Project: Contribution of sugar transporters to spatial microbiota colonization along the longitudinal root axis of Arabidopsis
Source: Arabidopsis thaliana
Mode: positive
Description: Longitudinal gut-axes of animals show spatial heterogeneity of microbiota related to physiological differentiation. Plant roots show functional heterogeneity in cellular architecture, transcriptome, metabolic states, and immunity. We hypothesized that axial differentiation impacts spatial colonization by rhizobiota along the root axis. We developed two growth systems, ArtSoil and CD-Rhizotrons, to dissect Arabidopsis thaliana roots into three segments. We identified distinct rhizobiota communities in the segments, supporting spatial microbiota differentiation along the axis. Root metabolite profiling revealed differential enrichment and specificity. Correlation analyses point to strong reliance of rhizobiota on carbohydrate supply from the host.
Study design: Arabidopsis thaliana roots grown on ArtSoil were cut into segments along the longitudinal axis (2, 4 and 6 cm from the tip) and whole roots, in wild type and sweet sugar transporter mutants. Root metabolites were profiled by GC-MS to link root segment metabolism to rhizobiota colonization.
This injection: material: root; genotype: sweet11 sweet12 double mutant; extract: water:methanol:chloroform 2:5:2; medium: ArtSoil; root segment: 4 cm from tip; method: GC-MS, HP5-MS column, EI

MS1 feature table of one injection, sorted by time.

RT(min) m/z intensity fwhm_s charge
7.99 100.0 9.8e3 2 -
7.99 246.1 4.8e3 1 1
7.99 129.0 2.8e3 2 -
7.99 101.0 2.5e3 2 -
7.99 114.0 1.5e3 2 -
7.99 174.0 1.4e3 2 -
8.00 101.9 1.8e3 2 -
8.03 169.0 1.2e4 1 1
8.03 193.1 7.8e3 1 1
8.04 133.0 1.2e4 2 -
8.04 105.0 5.6e3 2 -
8.04 87.0 2.1e3 3 -
8.08 169.0 1.0e4 1 1
8.08 98.0 1.7e3 3 -
8.09 227.1 4.9e3 2 1
8.09 217.0 2.8e3 2 1
8.10 270.0 2.3e3 1 1
8.10 255.0 5.0e3 1 1
8.11 159.1 3.8e3 1 1
8.13 111.0 1.8e3 2 -
8.15 180.0 4.2e3 1 -
8.15 379.1 2.9e3 1 1
8.15 322.0 1.7e3 1 1
8.16 265.0 5.4e3 2 -
8.16 207.0 6.9e3 2 1
8.16 249.0 3.6e3 1 1
8.16 267.0 1.9e3 1 1
8.16 265.9 1.9e3 1 -
8.16 250.9 1.5e3 1 1
8.17 192.9 1.4e3 2 -
8.17 205.0 1.6e3 2 -
8.17 146.1 1.2e4 2 -
8.17 74.1 9.8e3 3 -
8.17 132.0 5.6e3 2 -
8.17 204.1 4.2e3 1 -
8.17 101.0 2.3e3 2 -
8.17 116.0 1.8e3 3 -
8.18 100.0 7.8e3 2 -
8.18 87.0 6.4e3 2 -
8.18 186.1 5.7e3 2 1
8.18 157.0 2.9e3 2 1
8.18 114.0 2.8e3 2 -
8.18 102.0 1.4e3 2 -
8.19 174.1 7.7e3 2 -
8.21 209.0 2.2e3 1 1
8.21 96.0 2.1e3 4 -
8.22 156.0 1.9e3 1 -
8.23 221.0 2.1e3 2 1
8.25 144.0 1.9e3 2 -
8.26 248.0 3.5e3 2 1
8.27 104.0 2.1e3 2 -
8.28 101.0 8.2e3 2 -
8.28 88.0 3.9e3 2 -
8.28 205.0 2.7e3 1 -
8.28 152.0 1.8e3 1 -
8.28 102.0 1.8e3 2 -
8.28 89.9 1.6e3 2 -
8.28 235.0 1.4e3 2 1
8.28 191.1 5.6e3 2 1
8.28 145.0 2.8e3 2 -
8.28 95.0 2.3e3 2 -
8.28 100.0 5.6e3 2 -
8.28 89.0 3.5e3 2 -
8.28 61.0 2.2e3 2 -
8.32 231.0 1.4e3 1 1
8.32 98.0 2.3e3 4 -
8.32 89.8 1.6e3 2 -
8.32 194.1 4.8e3 2 -
8.32 181.0 2.5e3 2 -
8.32 194.9 1.4e3 1 -
8.32 89.3 1.3e3 1 -
8.32 193.0 1.3e3 2 -
8.33 336.0 7.3e3 1 1
8.33 241.0 4.1e3 1 -
8.33 228.0 2.9e3 2 1
8.33 242.0 2.4e3 1 -
8.33 227.0 1.9e3 1 -
8.33 210.9 1.8e3 2 -
8.33 224.9 1.6e3 1 -
8.33 243.0 1.3e3 1 -
8.35 155.1 2.7e3 2 -
8.35 112.1 2.1e3 2 -
8.36 113.1 4.0e3 2 -
8.37 144.0 1.7e3 2 -
8.37 217.1 4.0e3 2 1
8.40 140.1 2.2e3 2 -
8.42 209.0 2.0e3 1 1
8.42 119.1 9.1e3 2 1
8.42 105.0 9.0e3 2 -
8.42 143.0 2.6e3 4 -
8.42 102.0 2.1e3 2 -
8.42 89.0 2.0e3 3 -
8.42 142.0 1.4e3 4 -
8.42 115.0 1.2e4 2 -
8.42 128.0 6.9e3 2 -
8.42 159.1 6.6e3 2 -
8.42 64.0 6.6e3 2 -
8.42 145.1 5.0e3 2 -
8.42 160.0 2.1e3 2 -
8.43 104.0 2.6e3 2 -
